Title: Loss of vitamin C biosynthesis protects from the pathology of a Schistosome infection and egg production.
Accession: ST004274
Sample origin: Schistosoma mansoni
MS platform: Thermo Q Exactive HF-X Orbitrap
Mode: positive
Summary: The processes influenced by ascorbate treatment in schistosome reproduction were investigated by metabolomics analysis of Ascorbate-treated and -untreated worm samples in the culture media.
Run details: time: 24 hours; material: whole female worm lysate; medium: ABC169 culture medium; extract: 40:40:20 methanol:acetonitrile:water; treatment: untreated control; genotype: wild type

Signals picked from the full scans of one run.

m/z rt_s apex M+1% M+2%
200.023 397 8.4e4 - -
204.994 398 1.0e6 - -
79.990 398 5.0e5 - -
206.991 398 4.9e5 - -
182.076 398 3.7e5 - -
203.052 398 3.7e5 - -
199.001 398 3.4e5 - -
183.061 398 3.3e5 - -
182.127 398 2.7e5 - -
252.170 398 1.9e5 - -
108.057 398 1.5e5 - -
200.996 398 1.5e5 - -
103.039 398 1.1e5 - -
244.079 398 1.1e5 - -
260.052 398 1.0e5 - -
182.096 398 8.4e4 - -
104.992 399 7.8e5 - -
80.948 399 4.8e5 - -
154.004 399 3.4e5 - -
105.042 399 3.2e5 - -
162.115 399 2.3e5 - -
310.175 399 1.9e5 - -
127.086 399 1.8e5 - -
213.159 399 1.5e5 - -
295.102 399 1.0e5 - -
419.211 399 7.8e4 - -
118.065 400 7.3e5 - -
182.085 400 5.8e5 - -
182.076 400 4.8e5 23 -
162.151 400 2.6e5 - -
242.018 400 2.5e5 - -
112.895 400 2.4e5 - -
182.067 400 1.7e5 - -
182.074 400 1.6e5 - -
173.092 400 1.6e5 - -
106.065 400 1.4e5 - -
182.094 400 1.1e5 - -
299.976 400 7.7e4 - -
116.401 400 5.2e4 - -
176.139 401 6.7e5 - -
